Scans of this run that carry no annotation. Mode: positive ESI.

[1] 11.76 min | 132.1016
m/z 132.100 (100)
m/z 86.095 (70)
m/z 112.019 (8)
m/z 90.058 (7)

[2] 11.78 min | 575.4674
m/z 573.448 (100)
m/z 575.472 (65)
m/z 557.449 (38)
m/z 559.471 (37)
m/z 279.235 (24)
m/z 99.080 (23)
m/z 137.133 (21)
m/z 572.426 (17)
m/z 403.349 (16)
m/z 163.115 (15)
m/z 175.114 (14)
m/z 390.346 (13)
m/z 265.215 (13)
m/z 325.253 (12)
m/z 433.359 (12)
m/z 461.384 (12)
m/z 558.462 (11)
m/z 123.118 (11)
m/z 212.164 (11)
m/z 285.202 (11)
m/z 387.327 (11)
m/z 435.841 (11)
m/z 281.246 (11)
m/z 389.363 (11)
m/z 560.480 (11)
m/z 245.229 (10)
m/z 459.382 (10)
m/z 391.301 (10)

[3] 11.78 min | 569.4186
m/z 569.417 (100)
m/z 567.430 (11)
m/z 567.475 (9)
m/z 104.112 (8)
m/z 115.080 (8)
m/z 307.179 (8)
m/z 85.102 (7)
m/z 256.273 (7)
m/z 357.234 (7)
m/z 521.685 (7)
m/z 200.999 (7)
m/z 283.265 (7)
m/z 283.298 (7)
m/z 282.325 (6)
m/z 535.689 (6)
m/z 195.045 (6)
m/z 166.128 (6)
m/z 435.345 (6)
m/z 485.382 (6)
m/z 531.424 (6)
m/z 187.145 (5)
m/z 346.241 (5)
m/z 279.228 (5)
m/z 323.258 (5)
m/z 402.730 (5)
m/z 567.343 (5)
m/z 385.306 (5)
m/z 464.290 (5)

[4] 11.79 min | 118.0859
m/z 118.087 (100)
m/z 117.957 (23)
m/z 117.017 (15)
m/z 118.057 (7)

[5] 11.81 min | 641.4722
m/z 641.473 (100)
m/z 639.461 (15)
m/z 639.537 (4)
m/z 638.462 (4)
m/z 289.176 (3)
m/z 623.475 (2)
m/z 175.110 (2)
m/z 347.255 (2)
m/z 177.119 (2)
m/z 639.405 (2)
m/z 263.159 (2)
m/z 275.159 (2)
m/z 319.229 (1)
m/z 264.175 (1)
m/z 625.467 (1)
m/z 223.124 (1)
m/z 169.122 (1)
m/z 310.934 (1)
m/z 333.196 (1)
m/z 524.102 (1)
m/z 542.329 (1)
m/z 597.478 (1)
m/z 279.234 (1)
m/z 199.167 (1)
m/z 437.045 (1)
m/z 496.329 (1)
m/z 638.535 (1)
m/z 125.130 (1)

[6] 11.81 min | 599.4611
m/z 599.465 (100)
m/z 597.449 (90)
m/z 596.443 (15)
m/z 201.131 (12)
m/z 415.351 (10)
m/z 485.408 (8)
m/z 582.419 (7)
m/z 371.333 (7)
m/z 596.916 (6)
m/z 295.226 (6)
m/z 377.284 (6)
m/z 389.355 (6)
m/z 499.379 (6)
m/z 269.219 (6)
m/z 419.264 (6)
m/z 486.059 (6)
m/z 564.389 (6)
m/z 331.182 (6)
m/z 118.087 (5)
m/z 201.157 (5)
m/z 219.149 (5)
m/z 377.217 (5)
m/z 197.106 (5)
m/z 247.158 (5)
m/z 261.182 (5)
m/z 415.386 (5)
m/z 417.346 (5)
m/z 594.443 (5)

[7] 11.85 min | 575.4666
m/z 573.448 (100)
m/z 572.439 (50)
m/z 573.408 (38)
m/z 557.460 (34)
m/z 133.103 (26)
m/z 101.070 (22)
m/z 555.435 (20)
m/z 245.233 (19)
m/z 475.385 (18)
m/z 561.486 (18)
m/z 403.357 (17)
m/z 277.214 (17)
m/z 435.310 (15)
m/z 173.123 (14)
m/z 461.356 (14)
m/z 559.492 (14)
m/z 279.225 (13)
m/z 558.431 (13)
m/z 185.124 (13)
m/z 289.214 (13)
m/z 461.384 (13)
m/z 147.112 (12)
m/z 217.196 (11)
m/z 418.369 (11)
m/z 559.468 (11)
m/z 81.068 (11)
m/z 127.147 (11)
m/z 171.117 (11)

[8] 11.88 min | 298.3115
m/z 298.310 (100)
m/z 184.888 (24)
m/z 246.908 (8)
m/z 253.963 (6)
m/z 97.097 (5)
m/z 296.285 (5)
m/z 214.093 (5)
m/z 228.890 (4)
m/z 254.868 (4)

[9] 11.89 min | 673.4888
m/z 673.482 (100)
m/z 671.519 (34)
m/z 670.512 (29)
m/z 671.480 (27)
m/z 157.121 (9)
m/z 456.126 (6)
m/z 247.134 (6)
m/z 515.055 (6)
m/z 380.988 (6)
m/z 640.644 (5)
m/z 670.589 (5)
m/z 189.114 (5)
m/z 323.212 (5)
m/z 466.341 (5)
m/z 101.072 (5)
m/z 221.010 (5)
m/z 332.263 (5)
m/z 454.142 (5)
m/z 653.424 (5)
m/z 223.128 (5)
m/z 275.154 (5)
m/z 490.306 (5)
m/z 209.062 (5)
m/z 245.224 (5)
m/z 161.095 (5)
m/z 419.396 (5)
m/z 151.010 (4)
m/z 172.135 (4)

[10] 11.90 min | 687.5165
m/z 687.517 (100)
m/z 685.504 (29)
m/z 184.075 (9)
m/z 685.431 (9)
m/z 684.536 (8)
m/z 684.471 (5)
m/z 644.307 (3)
m/z 325.209 (3)
m/z 641.498 (3)
m/z 324.271 (3)
m/z 377.270 (3)
m/z 164.124 (3)
m/z 253.852 (3)
m/z 351.122 (3)
m/z 684.624 (3)
m/z 223.010 (3)
m/z 347.260 (3)
m/z 123.120 (2)
m/z 194.194 (2)
m/z 305.198 (2)
m/z 667.487 (2)
m/z 221.108 (2)
m/z 517.228 (2)
m/z 672.480 (2)
m/z 191.181 (2)
m/z 184.876 (2)
m/z 520.518 (2)
m/z 673.461 (2)

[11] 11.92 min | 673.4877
m/z 673.487 (100)
m/z 671.483 (38)
m/z 670.509 (20)
m/z 184.068 (10)
m/z 87.045 (9)
m/z 485.964 (7)
m/z 669.500 (6)
m/z 214.105 (5)
m/z 415.170 (5)
m/z 154.165 (5)
m/z 341.168 (5)
m/z 347.245 (5)
m/z 359.202 (5)
m/z 588.517 (5)
m/z 393.124 (4)
m/z 551.518 (4)
m/z 120.089 (4)
m/z 131.086 (4)
m/z 551.421 (4)
m/z 670.409 (4)
m/z 241.182 (4)
m/z 343.168 (4)
m/z 365.228 (4)
m/z 387.389 (4)
m/z 349.225 (4)
m/z 360.271 (4)
m/z 612.400 (4)
m/z 166.101 (4)

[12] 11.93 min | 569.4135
m/z 569.421 (100)
m/z 567.399 (8)
m/z 262.155 (8)
m/z 427.270 (8)
m/z 430.921 (7)
m/z 243.119 (6)
m/z 161.137 (6)
m/z 307.260 (6)
m/z 435.439 (6)
m/z 191.057 (6)
m/z 307.321 (6)
m/z 346.930 (6)
m/z 282.260 (6)
m/z 550.533 (6)
m/z 567.343 (6)
m/z 566.340 (5)
m/z 313.285 (5)
m/z 555.328 (5)
m/z 173.149 (5)
m/z 180.871 (5)
m/z 523.300 (5)
m/z 547.787 (5)
m/z 431.272 (5)
m/z 548.581 (5)
m/z 566.604 (5)
m/z 271.214 (5)
m/z 467.371 (5)
m/z 566.433 (5)

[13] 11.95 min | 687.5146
m/z 687.519 (100)
m/z 685.501 (35)
m/z 684.507 (7)
m/z 684.428 (3)
m/z 279.228 (2)
m/z 184.071 (2)
m/z 335.215 (2)
m/z 347.253 (2)
m/z 683.493 (2)
m/z 197.114 (2)
m/z 223.129 (2)
m/z 477.034 (2)
m/z 137.041 (2)
m/z 205.017 (2)
m/z 315.712 (1)
m/z 432.329 (1)

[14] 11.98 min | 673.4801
m/z 673.488 (100)
m/z 670.509 (39)
m/z 671.502 (35)
m/z 670.577 (10)
m/z 279.230 (9)
m/z 669.892 (9)
m/z 671.437 (9)
m/z 637.416 (6)
m/z 87.025 (6)
m/z 184.074 (6)
m/z 197.133 (6)
m/z 635.412 (6)
m/z 658.442 (6)
m/z 195.087 (5)
m/z 247.128 (5)
m/z 319.218 (5)
m/z 470.355 (5)
m/z 564.651 (5)
m/z 280.162 (5)
m/z 617.500 (5)
m/z 140.067 (5)
m/z 346.244 (5)
m/z 669.492 (5)
m/z 187.115 (4)
m/z 189.135 (4)
m/z 224.094 (4)
m/z 318.212 (4)
m/z 370.220 (4)

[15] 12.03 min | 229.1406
m/z 229.143 (100)
m/z 184.886 (20)
m/z 163.970 (10)
m/z 149.069 (10)
m/z 147.090 (7)
m/z 188.913 (5)

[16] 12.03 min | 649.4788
m/z 649.476 (100)
m/z 646.512 (64)
m/z 647.474 (34)
m/z 647.536 (16)
m/z 645.495 (14)
m/z 633.506 (10)
m/z 646.576 (9)
m/z 184.881 (8)
m/z 246.191 (8)
m/z 143.000 (8)
m/z 365.157 (8)
m/z 294.167 (7)
m/z 145.098 (7)
m/z 148.037 (7)
m/z 233.157 (7)
m/z 305.735 (7)
m/z 346.258 (6)
m/z 349.279 (6)
m/z 165.121 (6)
m/z 445.379 (6)
m/z 197.121 (6)
m/z 203.135 (6)
m/z 317.079 (6)
m/z 509.451 (6)
m/z 611.493 (6)
m/z 111.074 (6)
m/z 83.085 (5)
m/z 305.245 (5)

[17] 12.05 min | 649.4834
m/z 649.482 (100)
m/z 646.522 (28)
m/z 647.472 (28)
m/z 647.508 (24)
m/z 347.258 (9)
m/z 646.425 (8)
m/z 317.211 (7)
m/z 81.070 (5)
m/z 137.136 (5)
m/z 332.270 (5)
m/z 87.043 (5)
m/z 341.242 (5)
m/z 346.248 (5)
m/z 189.126 (4)
m/z 163.133 (4)
m/z 135.120 (4)
m/z 247.146 (4)
m/z 465.946 (4)
m/z 466.264 (4)
m/z 163.151 (4)
m/z 266.959 (4)
m/z 534.462 (4)
m/z 611.458 (4)
m/z 101.069 (4)
m/z 213.165 (4)
m/z 336.117 (4)
m/z 615.472 (4)
m/z 201.152 (3)

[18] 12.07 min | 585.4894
m/z 585.482 (100)
m/z 583.467 (32)
m/z 121.099 (17)
m/z 477.399 (15)
m/z 135.120 (13)
m/z 251.195 (13)
m/z 95.082 (13)
m/z 582.456 (12)
m/z 215.180 (11)
m/z 568.482 (11)
m/z 300.192 (10)
m/z 254.187 (10)
m/z 583.400 (9)
m/z 137.137 (8)
m/z 183.115 (8)
m/z 279.230 (8)
m/z 228.182 (8)
m/z 456.397 (8)
m/z 81.070 (8)
m/z 167.107 (8)
m/z 295.270 (8)
m/z 559.501 (8)
m/z 248.252 (8)
m/z 453.325 (8)
m/z 117.064 (7)
m/z 188.151 (7)
m/z 119.087 (7)
m/z 129.068 (7)

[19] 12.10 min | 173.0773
m/z 173.079 (100)
m/z 130.060 (25)
m/z 140.952 (5)
m/z 147.091 (5)
m/z 144.103 (4)
m/z 132.075 (4)
m/z 154.088 (3)
m/z 139.990 (3)

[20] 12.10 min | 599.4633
m/z 599.468 (100)
m/z 597.447 (45)
m/z 596.433 (10)
m/z 279.224 (8)
m/z 160.973 (6)
m/z 541.440 (6)
m/z 585.484 (6)
m/z 275.160 (6)
m/z 597.369 (6)
m/z 320.227 (5)
m/z 296.252 (5)
m/z 307.262 (5)
m/z 90.859 (5)
m/z 145.109 (5)
m/z 579.448 (5)
m/z 279.194 (4)
m/z 415.326 (4)
m/z 468.340 (4)
m/z 161.096 (4)
m/z 205.157 (4)
m/z 502.395 (4)
m/z 329.098 (4)
m/z 250.107 (4)
m/z 277.176 (4)
m/z 154.137 (4)
m/z 277.148 (4)
m/z 295.207 (4)
m/z 309.242 (4)

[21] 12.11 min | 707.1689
m/z 707.166 (100)
m/z 355.066 (4)
m/z 299.063 (3)
m/z 703.500 (3)
m/z 102.073 (3)
m/z 705.506 (3)
m/z 276.166 (3)
m/z 300.059 (2)
m/z 285.012 (2)
m/z 359.035 (2)
m/z 298.077 (2)
m/z 227.040 (2)
m/z 275.156 (2)
m/z 704.226 (2)
m/z 705.465 (2)
m/z 283.048 (2)
m/z 361.024 (2)
m/z 704.497 (2)
m/z 281.046 (2)
m/z 703.570 (2)
m/z 431.086 (2)
m/z 447.118 (2)
m/z 599.443 (2)
m/z 171.118 (2)
m/z 357.056 (2)
m/z 578.525 (2)
m/z 669.516 (1)
m/z 314.286 (1)

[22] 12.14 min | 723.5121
m/z 723.511 (100)
m/z 721.511 (16)
m/z 184.075 (13)
m/z 720.471 (9)
m/z 346.256 (6)
m/z 719.598 (6)
m/z 720.548 (6)
m/z 721.562 (6)
m/z 118.085 (5)
m/z 416.264 (4)
m/z 90.056 (4)
m/z 249.132 (4)
m/z 685.435 (4)
m/z 719.507 (4)
m/z 121.062 (4)
m/z 185.069 (4)
m/z 178.007 (4)
m/z 496.319 (4)
m/z 317.203 (3)
m/z 341.127 (3)
m/z 400.300 (3)
m/z 581.511 (3)
m/z 601.416 (3)
m/z 123.053 (3)
m/z 227.053 (3)
m/z 406.380 (3)
m/z 101.072 (3)
m/z 247.171 (3)

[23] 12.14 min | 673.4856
m/z 673.490 (100)
m/z 671.516 (60)
m/z 670.508 (42)
m/z 224.150 (6)
m/z 275.169 (5)
m/z 121.998 (5)
m/z 112.120 (4)
m/z 364.259 (4)
m/z 98.069 (4)
m/z 277.191 (4)
m/z 325.289 (4)
m/z 279.236 (4)
m/z 320.235 (4)
m/z 575.385 (4)
m/z 139.107 (4)
m/z 548.562 (4)
m/z 347.263 (3)
m/z 127.054 (3)
m/z 167.057 (3)
m/z 371.170 (3)
m/z 187.111 (3)
m/z 416.890 (3)
m/z 603.491 (3)
m/z 606.390 (3)
m/z 617.517 (3)
m/z 124.086 (3)
m/z 334.274 (3)
m/z 583.371 (3)

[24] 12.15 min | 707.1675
m/z 707.167 (100)
m/z 705.519 (6)
m/z 373.098 (5)
m/z 704.522 (5)
m/z 705.467 (5)
m/z 703.504 (4)
m/z 703.564 (3)
m/z 669.529 (3)
m/z 577.511 (3)
m/z 669.166 (2)
m/z 149.045 (2)
m/z 225.040 (2)
m/z 333.264 (2)
m/z 175.129 (2)
m/z 299.067 (2)
m/z 447.111 (2)
m/z 359.026 (2)
m/z 185.055 (2)
m/z 275.160 (2)
m/z 287.006 (2)
m/z 503.368 (2)
m/z 703.685 (2)
m/z 140.076 (2)
m/z 579.541 (2)
m/z 431.276 (2)
m/z 321.305 (2)
m/z 307.240 (1)
m/z 415.283 (1)

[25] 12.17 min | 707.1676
m/z 707.167 (100)
m/z 703.529 (10)
m/z 704.519 (7)
m/z 705.529 (7)
m/z 568.552 (5)
m/z 705.480 (5)
m/z 275.161 (4)
m/z 223.132 (4)
m/z 225.044 (4)
m/z 566.553 (3)
m/z 357.070 (3)
m/z 356.067 (3)
m/z 81.069 (3)
m/z 108.086 (3)
m/z 227.042 (3)
m/z 199.137 (3)
m/z 399.231 (3)
m/z 703.441 (3)
m/z 643.440 (3)
m/z 377.197 (3)
m/z 704.465 (3)
m/z 271.269 (3)
m/z 295.246 (3)
m/z 705.577 (3)
m/z 279.058 (2)
m/z 319.193 (2)
m/z 333.200 (2)
m/z 373.106 (2)

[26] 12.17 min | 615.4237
m/z 615.425 (100)
m/z 613.444 (53)
m/z 277.141 (16)
m/z 612.543 (16)
m/z 275.159 (8)
m/z 165.094 (7)
m/z 279.236 (6)
m/z 613.521 (6)
m/z 247.122 (6)
m/z 149.095 (5)
m/z 341.217 (5)
m/z 612.493 (5)
m/z 421.375 (5)
m/z 163.114 (5)
m/z 594.528 (5)
m/z 277.225 (4)
m/z 533.362 (4)
m/z 552.655 (4)
m/z 307.222 (4)
m/z 531.384 (4)
m/z 557.113 (4)
m/z 173.095 (4)
m/z 386.202 (4)
m/z 567.222 (4)
m/z 364.265 (4)
m/z 387.321 (4)
m/z 542.300 (4)
m/z 81.068 (4)

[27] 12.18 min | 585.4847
m/z 585.487 (100)
m/z 583.431 (32)
m/z 307.263 (19)
m/z 419.396 (19)
m/z 583.479 (16)
m/z 415.353 (16)
m/z 95.084 (15)
m/z 215.180 (15)
m/z 565.442 (15)
m/z 282.184 (14)
m/z 491.410 (14)
m/z 546.492 (13)
m/z 197.140 (13)
m/z 265.212 (13)
m/z 334.260 (11)
m/z 141.094 (10)
m/z 471.386 (9)
m/z 160.104 (9)
m/z 202.025 (9)
m/z 225.154 (9)
m/z 356.236 (9)
m/z 582.435 (9)
m/z 123.078 (8)
m/z 193.122 (8)
m/z 199.108 (8)
m/z 501.386 (8)
m/z 251.119 (8)
m/z 219.182 (8)

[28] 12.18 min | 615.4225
m/z 615.425 (100)
m/z 613.440 (27)
m/z 613.396 (16)
m/z 277.136 (9)
m/z 612.537 (7)
m/z 601.481 (5)
m/z 108.083 (5)
m/z 613.548 (4)
m/z 206.143 (4)
m/z 191.247 (4)
m/z 218.900 (4)
m/z 600.476 (4)
m/z 612.436 (4)
m/z 258.263 (4)
m/z 573.539 (4)
m/z 613.874 (4)
m/z 159.040 (4)
m/z 129.053 (3)
m/z 285.211 (3)
m/z 459.359 (3)
m/z 87.046 (3)
m/z 248.141 (3)
m/z 266.145 (3)
m/z 330.102 (3)
m/z 335.200 (3)
m/z 505.383 (3)
m/z 484.143 (3)
m/z 501.376 (3)

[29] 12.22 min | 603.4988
m/z 601.479 (100)
m/z 600.463 (83)
m/z 603.504 (80)
m/z 585.495 (68)
m/z 601.553 (62)
m/z 586.489 (44)
m/z 279.233 (44)
m/z 419.396 (36)
m/z 587.509 (28)
m/z 141.136 (23)
m/z 324.200 (23)
m/z 307.277 (22)
m/z 582.458 (21)
m/z 567.486 (19)
m/z 491.400 (19)
m/z 280.232 (17)
m/z 333.281 (17)
m/z 477.387 (17)
m/z 600.530 (17)
m/z 93.074 (17)
m/z 583.464 (16)
m/z 261.220 (16)
m/z 461.416 (16)
m/z 296.235 (15)
m/z 600.918 (15)
m/z 403.148 (15)
m/z 205.119 (14)
m/z 221.131 (14)

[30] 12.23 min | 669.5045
m/z 669.507 (100)
m/z 667.494 (49)
m/z 667.570 (12)
m/z 346.251 (11)
m/z 666.463 (9)
m/z 179.104 (9)
m/z 391.245 (8)
m/z 651.513 (8)
m/z 180.111 (7)
m/z 667.421 (7)
m/z 666.210 (7)
m/z 301.179 (6)
m/z 359.033 (6)
m/z 574.217 (6)
m/z 169.036 (6)
m/z 295.105 (6)
m/z 86.093 (5)
m/z 275.167 (5)
m/z 666.240 (5)
m/z 499.328 (5)
m/z 537.379 (5)
m/z 151.076 (5)
m/z 282.069 (5)
m/z 120.088 (4)
m/z 189.087 (4)
m/z 558.300 (4)
m/z 629.417 (4)
m/z 203.020 (4)

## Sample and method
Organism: Mus musculus
Instrument: maXis
This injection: treatment: high-fat diet; antibiotics: none; method: reverse phase C18, ESI positive, maXis Impact HD; strain: C57Bl/6; time: 11 months; material: feces; health: HCC; extract: ethanol-water (9:1)
Data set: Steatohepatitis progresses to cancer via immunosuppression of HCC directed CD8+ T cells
